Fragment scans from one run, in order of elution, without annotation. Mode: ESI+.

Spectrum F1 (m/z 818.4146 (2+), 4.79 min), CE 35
472.252 (157) 666.040 (322) 680.018 (999) 688.128 (223) 722.509 (289) 727.976 (168) 736.297 (684) 736.915 (401) 744.036 (130) 744.783 (135) 778.030 (931) 786.386 (907) 787.012 (667) 801.330 (182) 808.418 (110) 994.500 (116) 1065.389 (382) 1066.569 (120) 1164.419 (660) 1165.547 (353) 1221.545 (304) 1222.627 (156)

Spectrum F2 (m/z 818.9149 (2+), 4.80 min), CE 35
472.280 (73) 642.322 (70) 680.087 (495) 681.065 (79) 722.588 (115) 736.509 (657) 737.486 (74) 744.530 (121) 777.820 (391) 778.635 (227) 786.627 (999) 787.474 (140) 801.186 (177) 802.053 (74) 808.374 (68) 994.404 (72) 1065.517 (153) 1066.506 (70) 1164.556 (356) 1165.526 (224) 1221.508 (121) 1358.514 (75)

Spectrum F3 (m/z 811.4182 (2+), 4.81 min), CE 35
439.027 (32) 666.227 (122) 667.074 (42) 680.267 (503) 681.025 (189) 722.829 (116) 723.575 (57) 728.185 (50) 736.778 (999) 737.549 (369) 788.306 (196) 789.117 (95) 793.556 (82) 794.421 (65) 802.135 (50) 995.446 (32) 1065.450 (64) 1066.477 (100) 1164.555 (106) 1165.561 (213) 1166.625 (43) 1222.551 (89)

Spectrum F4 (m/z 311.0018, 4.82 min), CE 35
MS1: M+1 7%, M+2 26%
175.986 (23) 177.044 (35) 178.037 (31) 181.099 (24) 202.062 (42) 203.049 (82) 204.000 (83) 205.048 (144) 209.140 (52) 210.190 (67) 211.217 (40) 212.142 (29) 240.986 (28) 244.114 (41) 245.118 (330) 246.106 (106) 247.149 (636) 248.131 (98) 267.906 (126) 268.908 (370) 282.288 (170) 283.129 (999)

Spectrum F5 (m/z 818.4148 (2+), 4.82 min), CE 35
665.780 (199) 666.566 (140) 680.063 (882) 681.032 (134) 687.880 (162) 722.375 (211) 736.266 (694) 737.088 (849) 744.660 (198) 778.017 (920) 786.321 (999) 787.053 (879) 800.775 (166) 801.493 (260) 808.359 (135) 994.412 (155) 1065.405 (302) 1066.518 (177) 1164.491 (695) 1165.478 (354) 1221.451 (226) 1222.545 (182)

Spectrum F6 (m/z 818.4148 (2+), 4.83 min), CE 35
472.209 (146) 571.393 (77) 665.983 (308) 680.052 (799) 687.649 (128) 722.695 (158) 736.484 (999) 744.183 (147) 744.932 (80) 778.041 (881) 786.403 (847) 787.008 (481) 801.124 (308) 808.459 (66) 994.436 (170) 1065.467 (296) 1066.565 (112) 1164.500 (663) 1165.605 (238) 1221.486 (196) 1222.514 (86) 1358.603 (82)

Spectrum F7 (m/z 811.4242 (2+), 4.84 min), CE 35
666.243 (93) 667.084 (60) 680.310 (535) 681.370 (30) 722.754 (113) 723.505 (46) 727.879 (45) 736.936 (999) 738.025 (25) 788.476 (172) 793.742 (92) 802.244 (25) 995.490 (26) 1065.455 (25) 1066.516 (65) 1164.540 (70) 1165.535 (157) 1166.624 (48) 1221.650 (31) 1222.488 (65)

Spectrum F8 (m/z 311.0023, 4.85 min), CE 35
176.076 (29) 177.008 (28) 178.080 (39) 201.980 (41) 202.976 (87) 203.988 (76) 205.044 (180) 209.150 (68) 210.178 (58) 211.126 (29) 212.235 (40) 239.986 (21) 241.033 (21) 244.102 (64) 245.074 (313) 246.081 (128) 247.073 (641) 248.125 (103) 267.909 (125) 268.904 (373) 282.125 (145) 283.020 (999)

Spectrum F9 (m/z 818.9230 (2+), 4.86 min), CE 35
472.199 (93) 665.775 (85) 666.403 (89) 679.812 (311) 680.468 (268) 688.028 (95) 736.529 (738) 737.485 (98) 744.595 (136) 777.754 (333) 778.671 (230) 786.636 (999) 787.491 (176) 800.847 (94) 801.557 (113) 994.331 (101) 1065.437 (199) 1066.564 (88) 1164.426 (367) 1165.465 (180) 1221.539 (139) 1358.490 (82)

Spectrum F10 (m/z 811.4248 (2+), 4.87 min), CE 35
665.776 (36) 666.456 (166) 679.996 (236) 680.626 (439) 681.546 (28) 722.286 (39) 723.138 (170) 727.699 (30) 728.487 (27) 736.760 (999) 737.490 (419) 788.539 (225) 793.083 (42) 793.974 (120) 995.409 (38) 1065.435 (46) 1066.453 (88) 1164.513 (100) 1165.565 (215) 1166.645 (47) 1221.544 (34) 1222.583 (86)

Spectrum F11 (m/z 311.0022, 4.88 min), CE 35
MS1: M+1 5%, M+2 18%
175.996 (21) 177.013 (30) 177.995 (37) 201.974 (41) 203.036 (87) 204.099 (79) 205.114 (145) 209.083 (45) 210.118 (68) 211.068 (36) 212.099 (35) 240.973 (24) 244.024 (25) 245.014 (301) 246.107 (122) 247.014 (650) 248.108 (97) 268.010 (118) 269.083 (357) 282.241 (134) 283.027 (999)

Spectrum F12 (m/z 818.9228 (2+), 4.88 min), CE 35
666.113 (380) 679.734 (465) 680.391 (650) 687.758 (108) 722.270 (122) 736.267 (720) 737.068 (764) 744.606 (252) 777.859 (595) 778.624 (330) 786.359 (964) 787.037 (999) 801.053 (244) 802.062 (124) 808.237 (125) 994.365 (163) 1065.428 (278) 1066.513 (189) 1164.463 (743) 1165.481 (350) 1221.517 (268) 1222.533 (140)

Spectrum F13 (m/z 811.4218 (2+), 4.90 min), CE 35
308.314 (26) 666.301 (184) 667.024 (42) 680.219 (484) 680.996 (149) 722.836 (119) 723.553 (36) 728.065 (65) 736.798 (999) 737.536 (243) 788.510 (190) 793.939 (83) 802.057 (44) 995.444 (38) 1065.455 (51) 1066.450 (61) 1164.495 (80) 1165.470 (181) 1166.464 (47) 1221.760 (31) 1222.576 (56) 1223.608 (24)

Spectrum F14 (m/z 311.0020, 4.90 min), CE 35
177.141 (29) 178.126 (38) 202.938 (49) 204.028 (69) 205.014 (121) 209.108 (56) 210.087 (60) 211.109 (41) 212.194 (24) 244.178 (21) 245.147 (260) 246.061 (104) 247.087 (577) 248.060 (72) 268.156 (136) 269.065 (303) 282.969 (999)

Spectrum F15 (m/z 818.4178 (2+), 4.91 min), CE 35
455.254 (47) 472.293 (85) 666.009 (132) 679.794 (390) 680.420 (227) 687.951 (123) 722.600 (118) 727.597 (69) 736.305 (500) 736.991 (216) 744.316 (168) 777.945 (540) 786.563 (999) 801.140 (192) 808.454 (56) 994.392 (84) 1065.398 (185) 1164.492 (401) 1165.650 (168) 1221.515 (127) 1222.577 (93) 1358.613 (101)

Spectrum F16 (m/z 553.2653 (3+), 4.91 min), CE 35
426.000 (263) 451.432 (153) 456.991 (150) 460.880 (201) 498.494 (141) 533.661 (293) 541.520 (234) 542.384 (202) 547.300 (241) 575.470 (521) 583.404 (144) 621.691 (219) 622.524 (270) 623.548 (147) 631.737 (493) 632.515 (396) 676.498 (425) 690.508 (999) 691.518 (222) 701.364 (201) 733.056 (386) 747.103 (214)

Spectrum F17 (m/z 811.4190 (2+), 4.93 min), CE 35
666.140 (88) 666.974 (38) 680.251 (335) 680.988 (122) 722.974 (104) 728.110 (56) 736.909 (999) 737.867 (52) 788.341 (125) 789.020 (57) 793.588 (58) 794.584 (23) 802.088 (30) 994.777 (27) 995.541 (24) 1065.448 (25) 1066.459 (58) 1164.454 (66) 1165.493 (151) 1166.500 (39) 1221.730 (32) 1222.640 (52)

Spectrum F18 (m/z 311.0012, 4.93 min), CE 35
177.081 (33) 177.981 (38) 201.877 (34) 202.982 (99) 204.022 (79) 205.052 (156) 209.082 (60) 210.157 (64) 211.143 (30) 240.917 (25) 244.998 (287) 246.086 (131) 247.073 (631) 248.052 (87) 267.900 (107) 269.000 (384) 282.181 (135) 283.042 (999)

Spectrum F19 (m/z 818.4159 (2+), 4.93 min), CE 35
472.174 (71) 665.983 (180) 680.005 (498) 687.992 (73) 722.294 (94) 727.578 (58) 736.463 (654) 744.242 (86) 744.955 (59) 777.794 (351) 778.565 (98) 786.549 (999) 801.138 (204) 808.346 (57) 994.503 (68) 1065.509 (148) 1066.568 (75) 1164.527 (385) 1165.613 (164) 1221.550 (126) 1222.637 (74) 1358.747 (53)

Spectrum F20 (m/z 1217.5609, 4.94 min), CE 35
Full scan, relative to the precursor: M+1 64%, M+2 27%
540.239 (723) 553.279 (236) 608.479 (999) 747.372 (214) 765.394 (743) 781.356 (580) 1005.542 (478) 1085.196 (779)

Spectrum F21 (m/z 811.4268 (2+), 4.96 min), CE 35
308.310 (24) 666.217 (114) 680.222 (385) 680.989 (115) 722.800 (114) 723.529 (25) 728.089 (54) 736.920 (999) 737.875 (38) 788.498 (190) 793.308 (41) 793.996 (58) 801.972 (29) 994.487 (22) 995.392 (33) 1065.444 (45) 1066.513 (55) 1164.599 (82) 1165.560 (120) 1166.443 (46) 1221.544 (29) 1222.542 (67)

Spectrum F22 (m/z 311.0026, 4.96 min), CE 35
177.032 (28) 177.997 (41) 201.991 (36) 203.037 (69) 204.007 (67) 205.071 (166) 209.107 (73) 210.114 (62) 211.126 (39) 212.134 (31) 225.975 (23) 239.983 (22) 244.030 (28) 245.049 (318) 246.162 (125) 247.063 (671) 248.151 (96) 268.014 (126) 268.985 (363) 282.134 (152) 282.991 (999)

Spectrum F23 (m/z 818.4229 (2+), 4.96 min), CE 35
665.724 (129) 666.377 (70) 679.741 (317) 680.400 (200) 687.798 (68) 722.554 (141) 736.479 (699) 744.286 (102) 745.040 (67) 777.807 (439) 778.424 (192) 786.595 (999) 800.753 (97) 801.422 (101) 994.429 (117) 1065.472 (162) 1066.519 (83) 1164.459 (401) 1165.576 (211) 1221.506 (134) 1222.512 (77) 1358.648 (88)

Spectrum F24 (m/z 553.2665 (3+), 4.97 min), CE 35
425.928 (168) 451.358 (171) 457.115 (188) 460.756 (137) 519.784 (109) 532.252 (179) 533.583 (199) 538.549 (180) 542.018 (379) 575.251 (259) 575.996 (128) 621.814 (241) 631.780 (335) 632.573 (320) 676.478 (271) 677.457 (106) 681.569 (122) 690.554 (999) 691.432 (107) 701.534 (327) 733.107 (212) 747.018 (135)

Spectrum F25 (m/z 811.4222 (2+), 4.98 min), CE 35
308.309 (26) 666.138 (135) 666.880 (56) 679.831 (102) 680.512 (637) 714.164 (24) 722.914 (129) 723.663 (54) 736.777 (999) 737.453 (326) 788.318 (158) 789.063 (86) 793.627 (113) 794.544 (34) 995.436 (45) 1065.420 (47) 1066.468 (103) 1164.504 (83) 1165.546 (175) 1166.550 (55) 1221.476 (30) 1222.452 (83)

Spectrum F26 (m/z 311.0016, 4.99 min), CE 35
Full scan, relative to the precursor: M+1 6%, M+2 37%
175.148 (31) 177.057 (48) 178.078 (36) 181.176 (23) 201.976 (35) 203.044 (51) 204.032 (93) 205.033 (138) 209.086 (47) 210.191 (80) 212.186 (37) 240.979 (27) 245.044 (329) 246.013 (111) 247.044 (560) 248.118 (78) 267.939 (124) 269.000 (402) 281.937 (94) 282.955 (999)

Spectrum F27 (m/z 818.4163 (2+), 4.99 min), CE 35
308.267 (52) 472.182 (82) 666.043 (144) 680.011 (604) 687.786 (70) 722.579 (151) 728.207 (56) 736.296 (531) 736.920 (251) 744.503 (140) 777.977 (544) 786.576 (999) 801.158 (220) 808.415 (67) 994.421 (114) 1065.462 (188) 1066.509 (85) 1164.474 (431) 1165.563 (192) 1221.611 (153) 1358.595 (86) 1359.601 (49)

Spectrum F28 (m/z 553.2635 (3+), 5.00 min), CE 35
425.851 (157) 451.494 (103) 456.790 (101) 460.807 (105) 473.754 (128) 481.105 (129) 498.352 (100) 529.487 (107) 532.184 (229) 533.469 (162) 538.456 (186) 541.577 (192) 542.278 (276) 575.520 (294) 621.955 (169) 632.059 (502) 676.604 (244) 682.185 (123) 690.540 (999) 691.399 (134) 701.571 (131) 732.916 (159)

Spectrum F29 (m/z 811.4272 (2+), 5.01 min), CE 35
308.235 (27) 665.994 (25) 666.597 (120) 680.391 (510) 681.459 (26) 722.981 (136) 728.311 (51) 736.939 (999) 737.910 (66) 788.386 (158) 789.132 (83) 793.628 (76) 794.328 (28) 802.045 (38) 995.432 (21) 1065.514 (42) 1066.445 (60) 1164.537 (67) 1165.537 (154) 1166.586 (64) 1221.549 (25) 1222.587 (70)

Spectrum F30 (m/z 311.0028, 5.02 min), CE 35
177.080 (37) 178.069 (44) 181.160 (20) 202.041 (43) 203.050 (72) 203.988 (83) 205.088 (158) 209.128 (80) 210.139 (73) 211.186 (31) 212.153 (28) 244.218 (49) 245.165 (289) 246.099 (94) 247.081 (638) 248.052 (107) 267.885 (142) 268.943 (386) 282.151 (136) 283.041 (999)

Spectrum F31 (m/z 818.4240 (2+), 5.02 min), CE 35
472.306 (77) 666.034 (175) 680.016 (513) 687.957 (90) 722.379 (78) 736.515 (739) 744.327 (88) 744.935 (58) 764.059 (48) 777.992 (525) 786.594 (999) 800.687 (95) 801.575 (106) 808.303 (49) 994.430 (117) 1065.480 (165) 1066.554 (72) 1164.509 (429) 1165.499 (158) 1221.517 (154) 1222.678 (51) 1358.496 (86)

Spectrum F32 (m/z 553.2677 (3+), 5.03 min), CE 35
425.976 (286) 451.167 (160) 457.207 (296) 460.760 (229) 468.068 (155) 481.333 (210) 489.203 (164) 519.430 (144) 531.984 (135) 533.822 (421) 541.817 (529) 575.409 (420) 622.134 (367) 631.992 (533) 637.304 (140) 676.418 (305) 681.567 (220) 690.508 (999) 701.296 (142) 702.025 (152) 733.033 (344) 734.025 (130)

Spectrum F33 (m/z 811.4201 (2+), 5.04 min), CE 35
456.161 (25) 666.194 (106) 667.028 (38) 680.262 (477) 680.985 (179) 722.846 (142) 723.608 (37) 727.808 (35) 728.551 (29) 736.782 (999) 737.465 (348) 788.464 (216) 789.427 (34) 793.673 (82) 995.535 (49) 1065.480 (53) 1066.479 (77) 1164.678 (107) 1165.562 (213) 1166.585 (42) 1221.390 (38) 1222.545 (94)

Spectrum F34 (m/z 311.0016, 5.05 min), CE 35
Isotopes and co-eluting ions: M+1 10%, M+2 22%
177.061 (25) 178.041 (39) 201.950 (30) 202.946 (74) 203.998 (74) 204.982 (132) 209.041 (68) 210.116 (75) 211.085 (34) 212.092 (24) 245.059 (304) 246.155 (113) 247.079 (537) 248.177 (97) 267.977 (125) 268.940 (360) 282.011 (97) 283.106 (999)

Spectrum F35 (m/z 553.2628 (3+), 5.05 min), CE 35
425.886 (170) 457.034 (182) 460.687 (140) 466.329 (114) 519.905 (130) 531.973 (213) 532.835 (151) 538.198 (138) 538.906 (129) 541.708 (318) 575.397 (229) 621.908 (254) 630.456 (129) 631.993 (540) 668.675 (115) 676.480 (309) 681.702 (157) 690.494 (999) 691.419 (146) 701.398 (166) 733.056 (319) 747.156 (201)

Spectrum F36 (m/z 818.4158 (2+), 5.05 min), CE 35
472.262 (80) 571.382 (59) 665.760 (141) 666.512 (73) 680.007 (529) 722.585 (112) 736.335 (478) 736.957 (187) 744.447 (170) 777.805 (354) 778.508 (133) 786.575 (999) 800.806 (109) 801.606 (71) 994.407 (91) 1065.380 (139) 1066.504 (52) 1164.550 (382) 1165.553 (197) 1221.531 (141) 1222.661 (54) 1358.535 (54)

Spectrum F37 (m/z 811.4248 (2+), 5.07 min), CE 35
666.220 (143) 666.984 (33) 680.212 (439) 680.982 (209) 722.867 (125) 723.674 (47) 728.056 (77) 736.728 (999) 737.536 (404) 788.552 (230) 793.604 (98) 794.336 (52) 802.133 (58) 994.429 (34) 995.511 (41) 1065.371 (48) 1066.453 (83) 1164.499 (83) 1165.552 (199) 1166.534 (70) 1221.436 (35) 1222.524 (85)

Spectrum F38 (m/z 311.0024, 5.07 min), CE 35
177.095 (27) 178.097 (30) 181.137 (23) 201.973 (40) 203.007 (87) 204.016 (86) 205.059 (166) 209.090 (67) 210.104 (70) 211.164 (28) 212.123 (30) 226.072 (21) 241.000 (29) 244.014 (38) 245.035 (305) 246.148 (124) 247.082 (608) 248.039 (97) 267.912 (135) 268.936 (355) 282.137 (138) 282.980 (999)

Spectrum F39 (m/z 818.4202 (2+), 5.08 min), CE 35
472.213 (77) 665.953 (166) 679.817 (375) 680.522 (116) 687.663 (78) 722.445 (98) 736.315 (485) 736.968 (267) 744.105 (92) 744.981 (79) 777.731 (345) 778.400 (179) 786.601 (999) 801.128 (169) 808.394 (58) 994.450 (107) 1065.470 (143) 1066.495 (59) 1164.502 (406) 1165.564 (137) 1221.536 (123) 1222.572 (83)

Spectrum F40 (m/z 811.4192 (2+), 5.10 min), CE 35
666.188 (89) 667.084 (32) 679.841 (70) 680.491 (442) 722.841 (129) 728.255 (37) 736.929 (999) 738.020 (30) 788.491 (147) 793.216 (28) 794.139 (67) 802.098 (32) 995.439 (31) 1065.388 (37) 1066.471 (49) 1067.526 (25) 1164.611 (89) 1165.556 (165) 1166.530 (39) 1221.483 (33) 1222.567 (57) 1223.524 (25)

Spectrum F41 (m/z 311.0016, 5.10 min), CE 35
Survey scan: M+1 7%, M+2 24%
177.082 (33) 178.052 (34) 181.049 (20) 201.993 (36) 203.088 (75) 204.047 (72) 205.048 (157) 209.045 (59) 210.100 (60) 211.111 (21) 212.055 (36) 241.036 (22) 244.211 (30) 245.106 (313) 246.118 (94) 247.096 (595) 248.140 (79) 267.912 (115) 268.975 (335) 282.063 (105) 283.038 (999)

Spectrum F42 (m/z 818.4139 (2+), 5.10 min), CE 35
472.312 (111) 571.333 (84) 666.094 (222) 679.986 (782) 687.690 (97) 722.351 (135) 727.729 (95) 736.533 (918) 744.235 (104) 745.042 (85) 777.851 (540) 778.496 (150) 786.428 (999) 787.049 (448) 800.967 (212) 994.368 (95) 1065.384 (268) 1066.441 (79) 1164.500 (508) 1165.607 (204) 1221.543 (226) 1358.554 (127)

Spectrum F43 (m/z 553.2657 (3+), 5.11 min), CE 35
425.646 (111) 457.025 (225) 460.692 (114) 481.075 (128) 527.842 (111) 529.496 (124) 531.872 (109) 533.590 (248) 538.387 (122) 541.800 (237) 542.507 (114) 575.543 (384) 621.932 (179) 631.774 (324) 632.536 (272) 676.273 (205) 677.129 (121) 682.419 (150) 690.484 (999) 701.340 (234) 702.100 (151) 733.050 (256)

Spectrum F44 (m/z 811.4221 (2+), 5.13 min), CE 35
666.193 (120) 666.879 (43) 680.226 (544) 680.984 (160) 722.779 (129) 723.568 (39) 727.985 (55) 736.771 (999) 737.476 (398) 788.306 (203) 788.927 (87) 793.309 (63) 794.089 (53) 801.983 (48) 994.539 (30) 1065.450 (33) 1066.434 (101) 1164.533 (105) 1165.545 (214) 1166.583 (76) 1222.549 (96) 1223.454 (30)

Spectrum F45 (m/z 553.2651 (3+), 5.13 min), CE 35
425.770 (147) 451.267 (135) 457.229 (175) 460.681 (131) 473.617 (121) 529.458 (137) 532.366 (215) 533.688 (236) 538.334 (140) 541.790 (415) 575.482 (340) 631.734 (409) 632.597 (239) 676.324 (208) 676.943 (157) 681.769 (147) 690.487 (999) 691.409 (133) 701.308 (228) 702.108 (173) 732.985 (167) 747.069 (175)

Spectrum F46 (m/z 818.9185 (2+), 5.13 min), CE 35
472.190 (75) 666.134 (149) 680.075 (516) 680.932 (62) 722.336 (81) 723.124 (77) 736.322 (419) 737.018 (316) 744.517 (146) 777.770 (370) 778.561 (263) 786.625 (999) 787.517 (126) 801.192 (171) 994.434 (83) 1065.470 (171) 1066.503 (74) 1164.559 (317) 1165.554 (259) 1221.458 (135) 1222.617 (74) 1358.520 (62)

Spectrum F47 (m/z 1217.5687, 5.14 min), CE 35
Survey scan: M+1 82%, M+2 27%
397.470 (999) 608.514 (927) 609.401 (432) 624.459 (307) 1181.224 (449) 1185.311 (501)

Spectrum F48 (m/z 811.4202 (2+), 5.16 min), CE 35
666.200 (159) 667.004 (48) 680.365 (640) 681.320 (52) 723.040 (160) 728.170 (66) 736.743 (999) 737.352 (395) 738.003 (72) 788.551 (255) 793.561 (125) 802.155 (53) 994.356 (32) 995.445 (40) 1065.405 (44) 1066.445 (83) 1164.585 (99) 1165.517 (208) 1166.505 (83) 1221.473 (44) 1222.578 (82) 1223.611 (32)

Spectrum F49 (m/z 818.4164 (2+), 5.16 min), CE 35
472.172 (63) 666.023 (187) 679.769 (352) 680.378 (190) 687.682 (73) 722.526 (161) 736.259 (432) 736.878 (195) 744.515 (179) 777.762 (356) 778.434 (189) 786.571 (999) 801.083 (221) 994.411 (92) 1065.472 (195) 1066.563 (61) 1136.343 (61) 1164.447 (477) 1165.540 (187) 1221.504 (165) 1222.498 (81) 1358.577 (72)

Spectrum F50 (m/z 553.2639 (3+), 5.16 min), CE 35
425.833 (323) 451.461 (266) 457.022 (208) 481.310 (253) 527.768 (233) 529.335 (221) 532.191 (263) 533.650 (343) 538.577 (431) 541.845 (732) 575.491 (502) 622.037 (390) 632.020 (773) 676.377 (417) 677.076 (288) 690.286 (999) 690.987 (874) 701.336 (282) 702.225 (259) 732.941 (273) 733.594 (218) 747.014 (234)

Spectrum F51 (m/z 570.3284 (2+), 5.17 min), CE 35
408.379 (24) 483.108 (55) 491.772 (38) 492.500 (33) 505.831 (55) 506.495 (26) 539.559 (79) 541.559 (999) 548.445 (81) 561.495 (132)

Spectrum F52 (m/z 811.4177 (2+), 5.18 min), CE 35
665.857 (28) 666.472 (127) 680.255 (452) 680.971 (129) 722.795 (112) 723.523 (43) 727.861 (43) 736.778 (999) 737.451 (259) 788.685 (204) 793.649 (120) 794.381 (29) 802.148 (46) 995.483 (51) 1065.411 (53) 1066.461 (71) 1164.482 (71) 1165.520 (190) 1166.486 (47) 1221.617 (28) 1222.538 (87) 1223.560 (31)

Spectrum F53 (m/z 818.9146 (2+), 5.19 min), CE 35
642.256 (131) 666.153 (269) 680.063 (898) 687.970 (132) 722.335 (190) 723.101 (158) 736.237 (719) 737.019 (603) 744.504 (235) 777.898 (517) 778.604 (269) 786.366 (999) 787.066 (868) 800.703 (181) 801.491 (223) 808.509 (137) 994.422 (190) 1065.439 (248) 1164.512 (680) 1165.489 (307) 1221.523 (267) 1358.531 (135)

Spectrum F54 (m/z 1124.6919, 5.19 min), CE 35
863.528 (22) 994.668 (69) 995.634 (68) 1037.577 (24) 1038.565 (40) 1062.654 (20) 1065.779 (969) 1066.663 (999) 1067.552 (35) 1095.647 (32) 1096.634 (41) 1105.629 (191) 1106.596 (282)

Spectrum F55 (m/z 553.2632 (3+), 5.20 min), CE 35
425.898 (225) 451.445 (170) 457.221 (259) 460.754 (209) 481.261 (145) 527.802 (153) 529.547 (142) 532.163 (245) 533.550 (163) 538.520 (158) 541.946 (392) 575.466 (422) 583.316 (137) 621.955 (286) 632.034 (668) 676.646 (402) 681.609 (187) 690.504 (999) 691.437 (179) 701.532 (318) 733.077 (232) 746.844 (142)

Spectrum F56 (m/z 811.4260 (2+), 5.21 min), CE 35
665.786 (41) 666.479 (163) 679.792 (105) 680.454 (580) 722.946 (180) 728.088 (72) 736.783 (999) 737.483 (389) 788.487 (220) 793.140 (43) 793.753 (57) 802.086 (47) 994.497 (35) 995.548 (40) 1065.547 (58) 1066.476 (85) 1067.533 (37) 1164.550 (86) 1165.538 (203) 1166.638 (59) 1221.475 (33) 1222.464 (104)

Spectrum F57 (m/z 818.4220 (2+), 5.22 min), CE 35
472.151 (100) 665.903 (145) 679.984 (511) 688.117 (56) 722.598 (122) 736.306 (566) 736.967 (190) 744.223 (161) 777.780 (416) 778.409 (167) 786.623 (999) 801.008 (200) 808.392 (72) 994.380 (116) 1065.428 (168) 1066.575 (53) 1136.587 (62) 1164.509 (282) 1165.524 (141) 1221.445 (138) 1222.539 (64) 1358.585 (97)

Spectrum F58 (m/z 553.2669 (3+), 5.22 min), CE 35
425.915 (181) 457.041 (152) 481.389 (160) 529.677 (118) 532.171 (138) 533.357 (110) 538.537 (197) 541.592 (160) 542.254 (180) 575.476 (303) 621.711 (170) 622.472 (125) 631.948 (532) 676.270 (164) 676.978 (158) 682.137 (167) 690.561 (999) 691.353 (108) 701.295 (138) 702.071 (105) 733.113 (191) 746.775 (107)

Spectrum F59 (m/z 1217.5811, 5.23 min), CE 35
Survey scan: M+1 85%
395.392 (100) 449.474 (209) 607.458 (691) 608.079 (314) 781.307 (227) 1083.224 (999) 1199.386 (492)

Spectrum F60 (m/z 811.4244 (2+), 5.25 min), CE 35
456.195 (28) 666.265 (127) 667.174 (29) 680.403 (582) 681.528 (35) 722.736 (162) 723.458 (65) 727.785 (41) 728.473 (30) 736.829 (999) 737.548 (258) 788.461 (177) 793.611 (85) 802.597 (38) 995.422 (27) 1065.633 (38) 1066.547 (61) 1164.598 (64) 1165.537 (203) 1166.475 (77) 1221.779 (44) 1222.531 (90)

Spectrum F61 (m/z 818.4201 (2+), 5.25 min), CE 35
472.267 (56) 571.284 (51) 642.338 (45) 665.990 (200) 680.043 (456) 687.704 (65) 722.672 (134) 727.655 (46) 736.482 (672) 744.497 (103) 777.957 (455) 786.542 (999) 801.044 (161) 808.369 (52) 994.406 (77) 1065.447 (151) 1066.514 (53) 1164.534 (362) 1165.554 (144) 1221.414 (141) 1222.493 (64) 1358.594 (79)

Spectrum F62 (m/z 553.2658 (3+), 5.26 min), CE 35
425.857 (162) 451.347 (174) 457.236 (160) 527.746 (129) 531.917 (116) 532.754 (157) 533.867 (157) 538.480 (160) 542.041 (524) 547.428 (125) 575.587 (302) 621.684 (134) 622.422 (145) 630.399 (191) 632.040 (535) 676.754 (181) 677.529 (113) 681.532 (135) 690.502 (999) 691.514 (177) 701.554 (314) 733.001 (182)

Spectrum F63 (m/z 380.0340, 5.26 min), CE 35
311.924 (999)

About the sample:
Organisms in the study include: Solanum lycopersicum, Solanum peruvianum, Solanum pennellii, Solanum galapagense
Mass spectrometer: LTQ-FT (Thermo Fisher Scientific)
Sample: organism: Solanum galapagense; tissue: fruit; cultivar: LA1408
Dataset: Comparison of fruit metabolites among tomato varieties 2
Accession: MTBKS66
